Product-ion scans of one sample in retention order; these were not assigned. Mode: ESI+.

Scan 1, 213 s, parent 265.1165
strong (>30%): 117.073 145.070 149.101 173.065 190.069 209.124 217.093
medium (5-30%): 93.075 107.090 115.059 123.085 125.065 145.106 155.067 156.061 191.113 245.079 249.154

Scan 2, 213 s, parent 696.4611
strong (>30%): 89.063 133.091 177.119
medium (5-30%): 87.047 131.076 134.094 175.103 221.146 679.433 680.438 696.461
weak (<5%): 178.123 265.174 309.201 511.241

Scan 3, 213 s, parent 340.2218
strong (>30%): 89.063 105.037 133.090 163.081
medium (5-30%): 73.032 80.058 87.049 102.070 109.066 124.086 135.088 169.080 177.116 181.057 263.087 267.165 338.120 338.178

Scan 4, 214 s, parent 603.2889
strong (>30%): 263.089 415.178
medium (5-30%): 167.077 181.056 227.067 245.078 264.092 281.100 307.163 416.181 433.183
weak (<5%): 205.093 246.081 265.150 291.132 337.117 365.148 417.185

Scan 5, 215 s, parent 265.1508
strong (>30%): 125.065 145.070 173.066 190.070 265.151
medium (5-30%): 97.068 115.059 117.075 123.086 131.091 145.107 149.101 155.066 156.063 159.085 163.118 209.123 217.094

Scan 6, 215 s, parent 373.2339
strong (>30%): 89.063 109.105 133.091 135.122 137.101 151.154 175.155 193.166 211.177
medium (5-30%): 73.031 95.090 107.090 119.089 123.085 123.122 149.137 151.118 177.118

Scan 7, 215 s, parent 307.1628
strong (>30%): 307.164
medium (5-30%): 245.081 289.151 305.146
weak (<5%): 95.053 95.088 98.981 107.052 119.090 131.091 135.086 146.104 147.061 155.115 177.097 192.104 291.162 292.106

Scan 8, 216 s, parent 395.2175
strong (>30%): 151.044 393.202 395.218
medium (5-30%): 95.054 99.048 107.052 137.065 152.050 153.100 167.078 173.061 178.068 197.052 207.108 209.122 268.104 333.221 379.225

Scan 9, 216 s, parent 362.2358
strong (>30%): 73.031 89.063 133.091 163.081
medium (5-30%): 58.045 80.058 87.047 97.105 102.071 105.037 124.084 125.101 139.117 164.082 171.110 177.117 189.119
weak (<5%): 137.063

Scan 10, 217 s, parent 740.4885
strong (>30%): 89.063 133.091 177.119
medium (5-30%): 87.048 131.075 134.094 175.103 221.146 265.174 268.106 498.219 723.461 724.465 740.490
weak (<5%): 178.123 309.202 353.228 498.720

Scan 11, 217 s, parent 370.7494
strong (>30%): 89.063 133.091
medium (5-30%): 73.033 80.057 102.073 109.067 109.104 123.084 124.085 135.122 137.101 149.065 175.157 177.117 183.107 193.168 368.225 369.243

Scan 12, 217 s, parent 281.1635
strong (>30%): 107.053 133.069 147.086
medium (5-30%): 98.979 105.073 108.056 121.069 134.073 145.070 161.102 187.118 225.051
weak (<5%): 95.052 119.090 148.092 159.086 177.014 207.039

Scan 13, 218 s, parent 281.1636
strong (>30%): 107.053 133.070
medium (5-30%): 95.053 105.074 108.057 121.069 145.069 147.086 159.087 161.102 187.120
weak (<5%): 91.059 98.978 131.091 134.073 135.002 135.087 207.040

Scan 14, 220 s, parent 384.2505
strong (>30%): 73.032 89.063 102.072 133.091
medium (5-30%): 58.046 80.057 87.048 124.086 177.120
weak (<5%): 90.067 107.074 111.078 131.077 134.095 146.101 183.158 205.140 382.203

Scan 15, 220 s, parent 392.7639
strong (>30%): 89.063 133.091 177.119
medium (5-30%): 73.031 80.058 87.047 102.072 124.086 134.094
weak (<5%): 107.074 111.078 131.075 144.082 146.099 155.108 166.095 221.147 391.189

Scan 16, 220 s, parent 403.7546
strong (>30%): 89.064 133.091 177.119 251.090 381.210
medium (5-30%): 144.083 161.071 174.080 196.094 207.062 218.106 221.146 233.078 240.123 262.136 277.106 321.134 365.164

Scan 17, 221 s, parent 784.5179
strong (>30%): 89.063 133.091 177.119
medium (5-30%): 87.048 131.075 134.094 175.105 221.147 265.176 767.492 768.491 784.521
weak (<5%): 90.067 178.123 309.204

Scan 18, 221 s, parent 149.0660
strong (>30%): 95.053 105.039
medium (5-30%): 77.042 106.043 149.066

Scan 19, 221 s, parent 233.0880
strong (>30%): 105.038 197.019 215.031 216.035 233.088
medium (5-30%): 77.043 95.052 106.043 149.066 161.003 163.037 179.007 180.012 181.046 198.024 201.012 217.029 219.026

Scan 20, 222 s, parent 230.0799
strong (>30%): 105.038 149.066 197.020 215.032
medium (5-30%): 95.053 106.041 150.069 160.998 179.010
weak (<5%): 77.043 163.035 216.036

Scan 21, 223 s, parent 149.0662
strong (>30%): 95.053 105.040
medium (5-30%): 77.042 106.043 149.066

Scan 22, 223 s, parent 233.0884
strong (>30%): 105.038 106.042 179.009 197.022 215.031 216.036 233.088
medium (5-30%): 95.053 100.995 149.066 160.996 162.002 180.012 183.002 198.024 201.019 217.037 219.027

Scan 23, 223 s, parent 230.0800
strong (>30%): 105.038 149.066 197.020 215.032
medium (5-30%): 77.042 95.053 106.042 150.070 160.998 179.010
weak (<5%): 163.035 216.036

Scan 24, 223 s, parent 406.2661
strong (>30%): 89.064 133.092
medium (5-30%): 58.046 73.032 80.058 87.048 102.073 124.086 177.119
weak (<5%): 90.067 105.039 107.076 111.079 115.081 149.066

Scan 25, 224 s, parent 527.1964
strong (>30%): 181.057
medium (5-30%): 153.061 182.060 185.089 325.105
weak (<5%): 154.068 155.076 199.069

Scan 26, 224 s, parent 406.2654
strong (>30%): 89.064 133.092
medium (5-30%): 73.032 80.060 87.047 102.073 105.039 121.105 124.086 155.107 167.077 177.120 233.088 267.066 285.075 389.202 403.725 404.229

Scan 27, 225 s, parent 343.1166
strong (>30%): 105.038 163.082 181.057
medium (5-30%): 95.053 106.042 107.051 131.055 137.065 140.053 149.067 150.990 153.063 164.087 181.179 182.060 212.994 239.008 283.039

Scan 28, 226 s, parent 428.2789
strong (>30%): 89.063 133.091
medium (5-30%): 58.046 73.031 80.058 87.048 102.072 111.078 124.086 134.095 177.120
weak (<5%): 90.067 131.074 146.099 155.107

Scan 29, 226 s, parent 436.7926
strong (>30%): 89.063 133.091 177.119
medium (5-30%): 73.032 80.058 87.048 102.071 124.086 134.095 144.083 146.100 155.106 221.148 233.088
weak (<5%): 90.067 131.076 234.090 435.241

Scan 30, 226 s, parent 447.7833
strong (>30%): 89.063 133.091 177.119
medium (5-30%): 102.072 124.085 134.096 144.083 166.097 196.092 218.107 221.146 233.081 234.092 240.122 251.090 277.106 425.239 425.740

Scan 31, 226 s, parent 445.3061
strong (>30%): 233.088
medium (5-30%): 89.063 133.091 177.119 234.091
weak (<5%): 102.072 124.086 144.083 251.090 277.108 425.240

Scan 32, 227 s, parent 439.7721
strong (>30%): 89.063 133.091 233.088
medium (5-30%): 73.032 80.059 102.072 124.086 177.119
weak (<5%): 87.048 131.075 134.095 144.083 181.057 221.147 231.110 234.092 437.264

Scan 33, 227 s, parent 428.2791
strong (>30%): 89.063 133.092
medium (5-30%): 58.046 73.032 80.059 87.047 90.066 102.072 105.037 111.079 124.087 149.067 177.119 233.088 425.238 425.741 426.268
weak (<5%): 131.076

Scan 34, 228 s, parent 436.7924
strong (>30%): 89.063 133.092 177.119
medium (5-30%): 73.032 80.059 87.048 90.067 102.072 124.086 149.066 181.056 215.031 231.110 233.087 234.093 285.074 435.220 435.251

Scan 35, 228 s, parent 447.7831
strong (>30%): 89.063 133.091 177.119
medium (5-30%): 73.032 80.058 87.048 102.072 124.086 134.095 144.083 221.150 233.088 234.091 235.095 240.125 251.090 277.107 445.258

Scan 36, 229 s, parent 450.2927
strong (>30%): 89.063 133.091
medium (5-30%): 58.046 73.032 80.058 87.047 102.072 111.077 124.086 134.095 146.100 177.119 447.252
weak (<5%): 90.067 131.076 155.106 447.753

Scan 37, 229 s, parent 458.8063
strong (>30%): 89.063 133.091 177.119
medium (5-30%): 73.032 80.058 87.048 102.072 124.086 134.094 144.083 155.106 221.146
weak (<5%): 111.078 131.075 146.100 175.104 178.122 233.087

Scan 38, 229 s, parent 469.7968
strong (>30%): 89.063 133.091 177.120
medium (5-30%): 80.058 87.048 102.072 124.086 134.095 144.083 166.097 196.094 218.109 221.148 240.121 251.089 277.106 447.253 447.755

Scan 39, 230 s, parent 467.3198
strong (>30%): 89.063 133.091 177.119
medium (5-30%): 87.047 102.072 124.086 134.096 144.083 155.106 166.096 196.093 207.062 218.110 221.148 240.123 251.090 277.108 447.254

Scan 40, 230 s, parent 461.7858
strong (>30%): 89.063 133.091 177.119
medium (5-30%): 73.032 80.058 87.048 90.066 102.072 124.086 134.095 144.083 146.099 155.106 221.147 233.087
weak (<5%): 131.075 166.098 251.172

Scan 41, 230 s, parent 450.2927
strong (>30%): 73.032 89.063 102.071 133.091
medium (5-30%): 58.045 80.058 87.047 90.067 107.076 111.078 124.087 167.077 177.120 233.092 257.081 275.091 447.255 447.758

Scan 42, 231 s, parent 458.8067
strong (>30%): 89.063 133.092 177.118 233.090
medium (5-30%): 80.058 87.047 102.072 111.079 124.087 131.077 135.086 137.099 144.081 146.101 149.065 155.107 249.155 457.261

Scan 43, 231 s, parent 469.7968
strong (>30%): 89.063 133.092
medium (5-30%): 73.032 80.059 87.048 102.071 111.078 124.086 131.075 144.083 146.102 155.107 177.119 467.276
weak (<5%): 134.094 175.104 221.148 468.287

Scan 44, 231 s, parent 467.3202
strong (>30%): 89.063 133.091
medium (5-30%): 58.045 73.032 80.058 87.048 102.073 105.037 124.087 131.090 134.096 177.120 215.029 221.147 283.034 285.078 447.256 465.259

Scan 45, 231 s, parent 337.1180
strong (>30%): 197.020 215.032 251.089 285.075 335.197 337.118
medium (5-30%): 105.037 107.054 149.066 161.068 179.009 196.095 207.062 225.132 233.078 267.063 277.106 321.131

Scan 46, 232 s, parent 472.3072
strong (>30%): 89.064 102.072 133.091 177.120
medium (5-30%): 73.032 80.058 87.048 107.075 111.078 124.086 131.076 134.095 146.101 155.106 221.147 469.267 469.771
weak (<5%): 178.123

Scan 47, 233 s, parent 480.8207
strong (>30%): 89.063 133.092 177.119
medium (5-30%): 73.032 80.058 87.047 102.072 124.087 131.076 144.083 155.106 221.148
weak (<5%): 90.067 134.094 146.101 166.097 178.123 479.279

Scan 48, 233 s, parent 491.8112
strong (>30%): 89.064 133.091 177.120
medium (5-30%): 73.033 80.058 87.048 102.072 124.086 134.094 144.084 146.101 166.097 188.111 221.148 240.122 251.091 277.106 469.266

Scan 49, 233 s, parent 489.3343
strong (>30%): 89.063 133.092 177.119
medium (5-30%): 73.032 87.048 102.072 124.086 134.096 144.083 166.098 188.111 196.093 218.109 221.148 233.084 251.089 277.109 469.266

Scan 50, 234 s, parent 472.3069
strong (>30%): 89.064 133.092 177.121 469.267 469.775
medium (5-30%): 73.033 80.059 87.048 102.073 124.086 131.091 144.082 149.065 233.088 261.123 263.135 265.154 470.271

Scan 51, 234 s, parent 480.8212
strong (>30%): 89.063 133.092 177.119 479.282
medium (5-30%): 73.031 80.057 87.047 102.072 124.085 125.099 137.062 146.098 155.105 163.085 215.030 285.078 311.096 479.247

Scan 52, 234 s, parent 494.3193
strong (>30%): 89.064 102.072 133.092 177.120
medium (5-30%): 73.032 80.058 87.047 111.078 124.086 131.076 134.094 146.100 155.106 491.279 491.781
weak (<5%): 117.096 178.124 221.147

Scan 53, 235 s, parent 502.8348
strong (>30%): 89.063 133.091 177.120
medium (5-30%): 73.031 80.058 87.048 102.072 124.086 134.095 144.083 146.100 155.106 221.148
weak (<5%): 90.067 117.096 131.075 166.097 178.123

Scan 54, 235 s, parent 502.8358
strong (>30%): 89.064 133.092 177.120
medium (5-30%): 73.032 80.058 87.047 102.072 124.086 134.096 144.083 146.101 155.107 221.148
weak (<5%): 90.067 107.075 111.077 131.076 175.104

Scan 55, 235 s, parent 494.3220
strong (>30%): 89.063 102.072 133.091 177.120
medium (5-30%): 73.032 80.058 87.048 90.067 111.078 124.086 134.095 146.101 155.105 283.165 491.281 491.782
weak (<5%): 58.046 221.147

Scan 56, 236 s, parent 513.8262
strong (>30%): 89.064 133.092 177.119
medium (5-30%): 73.032 80.058 87.047 102.072 124.086 131.077 134.095 144.084 155.107 166.097 221.149 251.090 491.287
weak (<5%): 188.112 277.109

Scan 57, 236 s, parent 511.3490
strong (>30%): 89.064 133.091 177.120
medium (5-30%): 87.048 102.073 124.086 144.084 146.101 155.107 166.098 181.056 218.107 221.148 233.086 305.149 491.282 509.296
weak (<5%): 277.106

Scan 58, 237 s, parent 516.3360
strong (>30%): 89.064 102.072 133.092 177.120
medium (5-30%): 73.032 80.058 87.048 124.086 134.094 146.100 155.106 305.150 318.184 513.298 513.799
weak (<5%): 111.078 131.075 221.149

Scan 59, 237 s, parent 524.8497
strong (>30%): 89.064 133.092 177.120
medium (5-30%): 73.032 80.058 87.047 90.067 102.072 124.086 134.095 144.083 146.100 155.106 181.058 221.148
weak (<5%): 111.077 131.076 166.097

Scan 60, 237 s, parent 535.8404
strong (>30%): 89.064 133.092 177.120
medium (5-30%): 87.048 102.072 124.087 134.096 144.083 146.101 155.106 166.098 188.112 221.147
weak (<5%): 80.059 131.075 175.104 178.124 277.108

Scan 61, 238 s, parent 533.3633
strong (>30%): 89.064 133.092 177.120
medium (5-30%): 80.059 87.048 102.072 124.087 131.076 134.095 144.083 146.100 155.107 166.098 188.111 221.148
weak (<5%): 178.124 199.132 513.295

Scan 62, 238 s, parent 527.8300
strong (>30%): 89.064 133.092 177.120
medium (5-30%): 80.058 87.048 102.072 124.086 134.095 144.083 146.100 155.107 178.125 181.057 221.148
weak (<5%): 73.032 90.068 131.076 166.097

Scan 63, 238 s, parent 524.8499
strong (>30%): 89.064 133.092 177.120
medium (5-30%): 73.032 80.058 87.049 102.072 117.095 124.086 134.095 144.083 146.100 155.108 175.103 181.057 221.148 523.289
weak (<5%): 90.067

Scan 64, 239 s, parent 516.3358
strong (>30%): 89.063 133.092 305.148
medium (5-30%): 73.031 80.058 87.048 102.072 124.087 134.094 144.083 177.120 221.149 233.085 306.156 513.295 513.798 514.267 514.294

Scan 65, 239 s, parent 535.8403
strong (>30%): 89.064 133.092 177.120
medium (5-30%): 73.032 80.058 87.048 102.072 124.086 131.076 144.084 146.101 155.106 221.148
weak (<5%): 111.078 134.096 175.107 325.140

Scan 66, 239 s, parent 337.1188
strong (>30%): 335.196 337.118
medium (5-30%): 119.088 121.072 133.109 135.087 137.066 145.109 147.087 147.123 149.100 161.063 163.083 215.033 275.071 293.084 321.233 335.166

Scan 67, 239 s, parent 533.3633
strong (>30%): 89.064 133.092 177.120
medium (5-30%): 73.032 80.059 87.048 102.072 124.086 144.083 146.102 155.107 221.148 321.182
weak (<5%): 111.079 131.077 166.100 175.105 325.141

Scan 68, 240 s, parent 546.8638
strong (>30%): 89.064 133.092 177.120 337.119
medium (5-30%): 73.033 80.058 87.048 90.067 102.072 124.086 131.076 134.095 144.084 146.100 155.106 221.149 233.088 338.123

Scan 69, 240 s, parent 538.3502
strong (>30%): 89.064 133.092
medium (5-30%): 73.032 80.058 87.048 102.072 111.078 124.086 134.095 146.100 155.106 177.120 535.309 535.810
weak (<5%): 90.068 144.084 337.121 536.312

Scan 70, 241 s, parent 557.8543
strong (>30%): 89.064 133.092 177.120
medium (5-30%): 80.059 87.048 102.072 124.086 131.075 134.095 144.083 146.101 155.106 166.097 188.111 221.148
weak (<5%): 73.031 199.134 277.109

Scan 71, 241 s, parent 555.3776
strong (>30%): 89.064 133.092 177.120
medium (5-30%): 80.059 87.048 102.072 124.086 144.084 146.098 155.107 166.098 175.104 188.111 221.148 277.107 325.121 553.322 553.355

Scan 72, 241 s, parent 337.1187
strong (>30%): 335.196 337.120
medium (5-30%): 95.051 95.090 105.074 109.071 123.086 125.104 133.072 135.086 149.066 151.082 167.075 197.023 215.033 247.094 261.114 318.222

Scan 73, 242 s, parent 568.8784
strong (>30%): 89.064 133.092 177.120
medium (5-30%): 80.058 87.048 102.072 124.086 134.095 144.084 146.101 155.107 166.098 221.148
weak (<5%): 73.032 90.067 131.076 175.104 567.325

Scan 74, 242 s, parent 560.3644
strong (>30%): 89.064 133.092 177.120
medium (5-30%): 73.032 80.058 87.048 102.072 124.087 131.076 134.096 146.101 155.106 221.148 337.119 557.323 557.827
weak (<5%): 90.067 111.078

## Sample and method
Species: Homo sapiens
Instrument: maXis
Preparation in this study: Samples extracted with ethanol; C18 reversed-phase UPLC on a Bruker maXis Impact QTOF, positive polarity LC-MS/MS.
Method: C18 RP-UPLC maXis Impact positive mode
Clinical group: healthy late preterm infant
Material: oral cavity swab
MassIVE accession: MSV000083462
